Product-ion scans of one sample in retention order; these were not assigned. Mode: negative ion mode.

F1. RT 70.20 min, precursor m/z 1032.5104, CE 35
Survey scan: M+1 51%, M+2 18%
Dominant (50-100%): m/z 308.1443
Intermediate (10-50%): m/z 563.2257,988.2706,1014.1436,956.5886
Minor (0-10%): m/z 822.0167,701.9211,911.6096,704.0673

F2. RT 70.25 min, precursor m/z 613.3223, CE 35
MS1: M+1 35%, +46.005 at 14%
Dominant (50-100%): m/z 596.3759

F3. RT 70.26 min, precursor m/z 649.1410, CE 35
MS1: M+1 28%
Dominant (50-100%): m/z 605.2068
Intermediate (10-50%): m/z 595.3913,613.1550
Minor (0-10%): m/z 587.5549,631.4032,602.9216

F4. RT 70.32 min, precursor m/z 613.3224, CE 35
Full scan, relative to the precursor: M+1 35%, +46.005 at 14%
Dominant (50-100%): m/z 596.4237

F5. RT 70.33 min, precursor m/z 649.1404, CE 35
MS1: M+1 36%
Dominant (50-100%): m/z 605.1587
Intermediate (10-50%): m/z 595.4059,613.2391,473.4837
Minor (0-10%): m/z 587.5663,272.0679

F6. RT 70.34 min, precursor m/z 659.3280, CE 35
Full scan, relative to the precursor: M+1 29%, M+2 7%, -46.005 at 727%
Dominant (50-100%): m/z 595.4583,613.3208,627.3121
Intermediate (10-50%): m/z 631.4157,636.6821,561.2645,615.4628,617.5098,641.5817,597.3294,633.4637
Minor (0-10%): m/z 423.0688,573.4915,279.2956,481.2078,420.4541,422.2448,451.3669,585.5047,623.3880,640.9141,485.5045

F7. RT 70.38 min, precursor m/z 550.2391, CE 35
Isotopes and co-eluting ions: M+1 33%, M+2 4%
Dominant (50-100%): m/z 308.2096
Intermediate (10-50%): m/z 254.0557,290.1910,506.2988,514.2864,342.1702
Minor (0-10%): m/z 532.3681,470.3449,306.1833,289.3171,454.2486,179.0905,496.3538

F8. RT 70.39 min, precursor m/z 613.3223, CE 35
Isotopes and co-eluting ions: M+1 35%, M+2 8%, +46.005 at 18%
Dominant (50-100%): m/z 596.3233
Minor (0-10%): m/z 211.2633

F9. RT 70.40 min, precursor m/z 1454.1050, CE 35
Dominant (50-100%): m/z 1429.0043,1432.9611,1295.5709,1438.8729
Intermediate (10-50%): m/z 1422.9960,1310.4456,1424.8877,1350.9059,1285.7322,1289.8369,1427.3136
Minor (0-10%): m/z 1424.1920,1433.7303,1362.9214,1327.8101,1377.4277,1418.2423,1394.6318,640.3303

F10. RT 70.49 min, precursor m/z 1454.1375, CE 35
Dominant (50-100%): m/z 1429.0165,1295.5762,1433.1693
Intermediate (10-50%): m/z 1439.0590,1350.9714,1422.9414,1310.2056,1424.0431,1432.5226,1438.4358,1424.8956,1285.6422
Minor (0-10%): m/z 1418.8646,1427.0160,1289.7457,1362.5360,1327.9700,1427.9208,1300.1770,1340.8362,1410.0837

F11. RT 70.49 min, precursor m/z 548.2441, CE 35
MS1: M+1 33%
Dominant (50-100%): m/z 306.1340,288.1669
Intermediate (10-50%): m/z 254.0266,514.3974,504.2499
Minor (0-10%): m/z 340.1686,530.3123,470.4412,529.5447,452.2165,496.3558,210.1338,501.6749,272.0967,236.0376

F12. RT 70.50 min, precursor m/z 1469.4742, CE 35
Dominant (50-100%): m/z 1444.6107,1144.9471,1050.9989
Intermediate (10-50%): m/z 1320.4583,949.6449,1318.1533,1326.2517,1319.4017,1379.4221,1342.4565,1037.2749,932.2871

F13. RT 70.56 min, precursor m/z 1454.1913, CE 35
Dominant (50-100%): m/z 1295.5964,1433.1471,1429.0071,1438.9384
Intermediate (10-50%): m/z 1423.1202,1310.3905,1424.3085,1285.7019,1351.0242,1289.6250,1432.2345,1427.0200
Minor (0-10%): m/z 1425.2334,1362.5520,1328.2169,1419.0201,1428.0492,1410.4006,1300.1967,1409.5269,1344.8953,1257.2393

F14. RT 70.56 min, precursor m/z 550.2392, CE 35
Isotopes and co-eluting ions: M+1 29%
Dominant (50-100%): m/z 307.9873
Intermediate (10-50%): m/z 290.0635,254.0928,514.2563,506.2616
Minor (0-10%): m/z 272.1672,470.4099,289.3168,505.4740,454.2393,178.9608,306.2105,342.0435,532.1450,384.2737,209.8765

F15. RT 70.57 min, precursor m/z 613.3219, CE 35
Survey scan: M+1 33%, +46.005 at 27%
Dominant (50-100%): m/z 595.2958
Minor (0-10%): m/z 211.1680,359.3450

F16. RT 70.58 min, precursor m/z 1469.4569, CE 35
Dominant (50-100%): m/z 1438.0946,1151.2777
Intermediate (10-50%): m/z 1322.9624,1038.4370,1172.0048
Minor (0-10%): m/z 947.7115

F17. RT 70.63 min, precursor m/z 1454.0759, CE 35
Dominant (50-100%): m/z 1428.8976,1432.9922,1295.5793
Intermediate (10-50%): m/z 1438.7543,1310.1428,1424.3855,1422.7620,1285.5049,1350.9536,1362.6786,1423.4182
Minor (0-10%): m/z 1425.1747,1409.8342,1419.0829,1418.3706,1300.2566,1290.1132,1426.9379,1340.9827

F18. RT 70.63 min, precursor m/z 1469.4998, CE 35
Dominant (50-100%): m/z 1448.3979,1366.8184
Intermediate (10-50%): m/z 1434.0514,1240.8926,1407.4314,1437.2990,1444.2622,1264.9785
Minor (0-10%): m/z 1157.3176,1338.9844,1230.5435

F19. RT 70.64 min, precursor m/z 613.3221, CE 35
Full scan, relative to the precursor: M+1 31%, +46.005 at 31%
Dominant (50-100%): m/z 595.3347
Minor (0-10%): m/z 569.2768

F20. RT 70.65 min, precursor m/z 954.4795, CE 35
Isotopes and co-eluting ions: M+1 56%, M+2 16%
Dominant (50-100%): m/z 936.3857,867.4192,849.4561
Intermediate (10-50%): m/z 545.2805,327.1449,910.4880,893.3672,823.3687,866.7772,589.3293
Minor (0-10%): m/z 309.3554,676.2418,563.1819,806.5228

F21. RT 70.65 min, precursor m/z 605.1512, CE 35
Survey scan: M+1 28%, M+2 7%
Dominant (50-100%): m/z 269.0689,563.1964
Intermediate (10-50%): m/z 545.1849,473.1238
Minor (0-10%): m/z 443.1918,311.1953

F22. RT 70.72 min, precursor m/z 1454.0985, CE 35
Dominant (50-100%): m/z 1429.0358,1295.6041,1432.7357,1438.8451
Intermediate (10-50%): m/z 1433.3994,1310.1812,1350.9874,1422.8114,1424.3363,1428.3762,1285.5592,1289.5905,1362.5903,1425.2411
Minor (0-10%): m/z 1426.9720,1423.4360,1300.1414,1327.9366,1345.2717,1209.2014,1418.4952,1437.3920

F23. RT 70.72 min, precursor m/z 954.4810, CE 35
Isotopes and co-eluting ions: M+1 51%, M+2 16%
Dominant (50-100%): m/z 936.3102,867.4535,849.3450
Intermediate (10-50%): m/z 327.2557,910.5367,545.2814,866.7584,823.5701
Minor (0-10%): m/z 309.2093,676.3920,893.5732,277.3299,792.2634,571.4141,310.1831,589.3230

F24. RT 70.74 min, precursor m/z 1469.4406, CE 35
Dominant (50-100%): m/z 1051.5288,950.4871,1208.1133,820.5981,1378.2937,1339.4916

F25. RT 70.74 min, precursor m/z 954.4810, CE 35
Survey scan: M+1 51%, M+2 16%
Dominant (50-100%): m/z 868.3697,937.3879
Intermediate (10-50%): m/z 850.5091,867.3272,911.5294,824.3867,545.1859,327.1745,849.5530,546.3790,936.6284,328.2838
Minor (0-10%): m/z 910.7177,310.2876,894.3879,590.3544,309.2227

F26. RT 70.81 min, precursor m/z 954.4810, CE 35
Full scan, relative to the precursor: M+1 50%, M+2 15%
Dominant (50-100%): m/z 867.4997,936.4321,849.5429
Intermediate (10-50%): m/z 545.4095,910.5935,327.1913,676.3923,823.5941
Minor (0-10%): m/z 277.2850,309.1993,893.6493,310.2293,935.6780,589.3496,694.3414,909.8902

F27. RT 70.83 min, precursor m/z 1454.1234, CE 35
Dominant (50-100%): m/z 1433.0950,1428.9355,1295.5957,1439.0240
Intermediate (10-50%): m/z 1423.0486,1351.0220,1424.3517,1285.5699,1427.1096,1310.4644
Minor (0-10%): m/z 1309.6194,1289.7097,1362.6477,1425.1638,1327.6011,1304.3815,1418.3740,1413.5352,1356.5470,1300.4563,1257.6235

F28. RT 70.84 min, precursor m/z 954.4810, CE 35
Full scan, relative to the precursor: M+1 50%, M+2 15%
Dominant (50-100%): m/z 868.3276,937.3489,850.3988
Intermediate (10-50%): m/z 911.4742,327.2130,546.2853
Minor (0-10%): m/z 824.4766,328.2806,545.3560,310.2483

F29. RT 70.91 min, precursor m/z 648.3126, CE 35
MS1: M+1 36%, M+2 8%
Dominant (50-100%): m/z 272.0620
Intermediate (10-50%): m/z 375.3237,253.9950
Minor (0-10%): m/z 273.0943,210.1138,308.2207

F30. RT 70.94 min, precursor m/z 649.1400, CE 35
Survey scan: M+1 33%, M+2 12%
Dominant (50-100%): m/z 272.0816
Intermediate (10-50%): m/z 254.1083,375.2625,605.2952
Minor (0-10%): m/z 273.1212,308.1412

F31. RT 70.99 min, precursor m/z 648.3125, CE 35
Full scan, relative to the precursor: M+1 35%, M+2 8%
Dominant (50-100%): m/z 272.1405
Intermediate (10-50%): m/z 375.2616,254.0725
Minor (0-10%): m/z 308.1719,629.8958

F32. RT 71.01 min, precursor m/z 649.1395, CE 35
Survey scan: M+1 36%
Dominant (50-100%): m/z 272.1132
Intermediate (10-50%): m/z 605.3037,254.1181,375.2840
Minor (0-10%): m/z 308.1780,273.2348

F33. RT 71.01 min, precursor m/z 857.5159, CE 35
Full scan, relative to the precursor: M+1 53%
Dominant (50-100%): m/z 577.3562,279.3086,415.1329
Intermediate (10-50%): m/z 579.2365,595.2822
Minor (0-10%): m/z 838.9016,297.1836,240.9991,811.2575,277.3232,645.1572

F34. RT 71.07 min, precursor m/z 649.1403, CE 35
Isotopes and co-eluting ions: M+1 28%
Dominant (50-100%): m/z 272.1893,605.1638
Intermediate (10-50%): m/z 375.4476,254.0273
Minor (0-10%): m/z 273.1210,613.4059,630.4370,631.5615,606.2129

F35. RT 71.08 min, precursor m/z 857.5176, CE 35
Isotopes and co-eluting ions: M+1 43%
Dominant (50-100%): m/z 577.4242,279.1808,415.3042
Intermediate (10-50%): m/z 595.3649
Minor (0-10%): m/z 241.1603,579.4721,297.0815,242.8988

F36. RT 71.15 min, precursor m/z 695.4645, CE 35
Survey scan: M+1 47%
Dominant (50-100%): m/z 279.1968,415.2975
Intermediate (10-50%): m/z 433.1591,631.0960,401.3210,651.2054

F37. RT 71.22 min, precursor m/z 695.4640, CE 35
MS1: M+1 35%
Dominant (50-100%): m/z 279.2957,415.2834,401.2149
Intermediate (10-50%): m/z 433.2736,630.9465
Minor (0-10%): m/z 651.1472,649.3815,402.2874,664.9370,635.4117,443.2892,663.6881

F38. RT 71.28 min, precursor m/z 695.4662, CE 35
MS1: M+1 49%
Dominant (50-100%): m/z 279.2995,415.2750,401.1666
Intermediate (10-50%): m/z 433.3558,631.0065,402.1309
Minor (0-10%): m/z 651.2562,649.2558,653.4883,282.1269

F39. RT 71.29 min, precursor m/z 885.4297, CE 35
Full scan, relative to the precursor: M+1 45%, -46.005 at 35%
Dominant (50-100%): m/z 867.5150,839.4474,792.5848,783.2314,740.9627,876.8720,798.3707
Intermediate (10-50%): m/z 475.2920,799.4698,703.4695,750.3460,305.0826,805.4586,589.0670,829.5794,849.7324,654.8141

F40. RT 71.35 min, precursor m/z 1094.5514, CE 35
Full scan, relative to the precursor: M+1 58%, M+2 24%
Dominant (50-100%): m/z 1076.5958,1007.5625,989.4263
Intermediate (10-50%): m/z 1050.5691,963.4043,1033.2391,1006.7903,1075.7625,751.1979,988.2021,707.4694,327.1686,838.4136
Minor (0-10%): m/z 397.2519,946.4406,733.3157,1049.6958,725.3776

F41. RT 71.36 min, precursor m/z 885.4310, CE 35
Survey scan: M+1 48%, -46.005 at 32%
Dominant (50-100%): m/z 798.3019,849.5069,781.2625,795.3567
Intermediate (10-50%): m/z 563.5599,535.3578,839.4214,769.3434,367.3466,329.3060,612.0449,854.1857,667.6708,751.3726,862.7518,598.0635

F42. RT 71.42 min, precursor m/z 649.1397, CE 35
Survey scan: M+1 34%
Dominant (50-100%): m/z 605.2566

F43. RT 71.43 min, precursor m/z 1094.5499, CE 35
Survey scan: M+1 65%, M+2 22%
Dominant (50-100%): m/z 1007.4968,1076.4343,989.5822
Intermediate (10-50%): m/z 707.3997,963.5588,1050.5784,988.9302,1033.4028,327.1362
Minor (0-10%): m/z 838.1711,973.3964,880.5601

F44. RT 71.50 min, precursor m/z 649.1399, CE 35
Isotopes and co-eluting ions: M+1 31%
Dominant (50-100%): m/z 605.2106

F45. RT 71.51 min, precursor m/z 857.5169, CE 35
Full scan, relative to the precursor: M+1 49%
Dominant (50-100%): m/z 577.4186,279.2402,415.3041
Intermediate (10-50%): m/z 595.3591,297.1488,576.6900,693.2350
Minor (0-10%): m/z 579.2158,811.4360,240.9021

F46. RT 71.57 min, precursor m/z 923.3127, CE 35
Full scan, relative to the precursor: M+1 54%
Dominant (50-100%): m/z 905.2330
Intermediate (10-50%): m/z 747.3285,875.2628,727.3156,781.1868,567.2026,729.3325
Minor (0-10%): m/z 726.7115,887.3487,551.2692

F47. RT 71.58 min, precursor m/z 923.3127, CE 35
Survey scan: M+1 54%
Dominant (50-100%): m/z 906.1818
Intermediate (10-50%): m/z 876.2103,728.2417,748.3199,782.2927,730.3446
Minor (0-10%): m/z 727.2690,568.2467,888.4024,726.1882,747.1774,519.2581,567.0536,887.7928,781.5328,682.2715,906.8444,520.3342

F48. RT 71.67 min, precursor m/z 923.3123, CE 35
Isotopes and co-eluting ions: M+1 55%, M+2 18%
Dominant (50-100%): m/z 905.2814,727.2211,875.2978
Intermediate (10-50%): m/z 747.1697,781.2830,729.2396,567.1416
Minor (0-10%): m/z 551.3078,887.3329,549.2888,519.2648,711.2222

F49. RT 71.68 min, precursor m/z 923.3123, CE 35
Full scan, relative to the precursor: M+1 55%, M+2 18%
Dominant (50-100%): m/z 906.3436,876.2164,728.3084
Intermediate (10-50%): m/z 748.2316,730.2021,727.2940,782.2556,905.6423
Minor (0-10%): m/z 568.2773,520.1935,567.2333,781.0901,519.1922,747.2599,888.5619,700.1119,879.7858

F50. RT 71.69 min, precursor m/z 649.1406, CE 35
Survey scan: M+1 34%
Dominant (50-100%): m/z 605.2537
Minor (0-10%): m/z 617.1534,588.1770,631.5005,272.2890

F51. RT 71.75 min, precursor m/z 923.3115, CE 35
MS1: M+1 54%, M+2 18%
Dominant (50-100%): m/z 905.3325,747.2712,727.1656
Intermediate (10-50%): m/z 875.2311,781.3404,567.2468,729.3267,887.2952
Minor (0-10%): m/z 551.2716,697.2250,519.2037,549.2526,725.3801,501.1617,681.2477,741.3560,371.1096

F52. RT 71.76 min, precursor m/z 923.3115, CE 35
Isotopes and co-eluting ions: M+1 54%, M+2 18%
Dominant (50-100%): m/z 906.3363
Intermediate (10-50%): m/z 728.2487,876.3318,748.2407,782.3065,727.2770,568.2363,730.3008
Minor (0-10%): m/z 888.2809,905.7311,747.1407,552.1631,567.1813,550.4296,875.7018,781.2595,729.5805,742.3378,712.5449,725.9835,880.0349,551.2714

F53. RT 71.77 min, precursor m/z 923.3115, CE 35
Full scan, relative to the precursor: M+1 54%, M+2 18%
Dominant (50-100%): m/z 907.3170
Intermediate (10-50%): m/z 877.3179,748.7485,731.3834,729.1769,783.1575,906.6508,569.1068,749.4782,728.3480,701.3749,551.2296
Minor (0-10%): m/z 727.2070,730.0807,691.4315,567.3273,519.3947,503.4832,568.0695,714.8251,396.4070,771.1475

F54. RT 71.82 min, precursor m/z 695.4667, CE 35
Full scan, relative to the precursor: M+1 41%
Dominant (50-100%): m/z 279.3106,415.3224
Intermediate (10-50%): m/z 630.9943,433.2395
Minor (0-10%): m/z 651.3984,676.8116,649.1413

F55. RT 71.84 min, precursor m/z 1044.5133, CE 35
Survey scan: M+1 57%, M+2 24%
Dominant (50-100%): m/z 308.2087,1026.4443,982.3433
Intermediate (10-50%): m/z 976.2675,757.3768,307.0046,1029.6576,985.3750,997.3527,910.3732,703.2584,1013.9381,713.6830,981.4949,1016.2455
Minor (0-10%): m/z 1000.1279,721.9715,880.6107,869.9751,790.5867,964.7787,915.2941

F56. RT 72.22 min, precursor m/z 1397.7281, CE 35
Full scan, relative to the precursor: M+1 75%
Dominant (50-100%): m/z 1367.9386
Intermediate (10-50%): m/z 1250.1748,505.1828,1235.8385

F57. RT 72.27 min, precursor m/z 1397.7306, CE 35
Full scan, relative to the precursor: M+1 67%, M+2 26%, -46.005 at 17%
Dominant (50-100%): m/z 1368.0085
Intermediate (10-50%): m/z 1369.5579,1235.4844,1283.4814,1051.9286
Minor (0-10%): m/z 1375.3328

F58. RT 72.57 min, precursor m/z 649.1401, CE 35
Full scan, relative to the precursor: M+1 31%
Dominant (50-100%): m/z 605.2686
Minor (0-10%): m/z 602.6494,397.4122,589.4122

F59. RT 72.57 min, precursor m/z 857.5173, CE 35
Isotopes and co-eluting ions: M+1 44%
Dominant (50-100%): m/z 577.3497,415.1299,279.2513
Intermediate (10-50%): m/z 595.3223
Minor (0-10%): m/z 579.3270,241.1093,813.0823,297.1161,315.3163,417.3099,821.0056

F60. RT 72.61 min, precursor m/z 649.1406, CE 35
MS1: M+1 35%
Dominant (50-100%): m/z 605.1860

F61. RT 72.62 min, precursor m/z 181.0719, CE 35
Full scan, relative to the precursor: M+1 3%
Dominant (50-100%): m/z 163.0995
Intermediate (10-50%): m/z 100.9620,118.9603,88.9772,131.0067,142.9732,149.0177
Minor (0-10%): m/z 112.9967,71.0319,161.0429,84.9848,58.9729

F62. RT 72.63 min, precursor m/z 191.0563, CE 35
Dominant (50-100%): m/z 126.9645,173.0894,85.0057
Intermediate (10-50%): m/z 93.0220,110.9530,108.9430,170.9930,86.9370,155.1059,146.9859
Minor (0-10%): m/z 70.9468,142.9496,137.1572,176.0049

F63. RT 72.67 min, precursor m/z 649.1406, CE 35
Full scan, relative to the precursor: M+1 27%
Dominant (50-100%): m/z 605.2693
Intermediate (10-50%): m/z 631.1440
Minor (0-10%): m/z 628.5327

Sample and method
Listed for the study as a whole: Petroselinum crispum, blank sample
Instrument: LTQ-FT (Thermo Fisher Scientific)
Run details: organism: Petroselinum crispum; treatment: greenhouse grown, 34S labeled; cultivar: Paramount; tissue: shoot
Project: LC-MS analysis of parsley
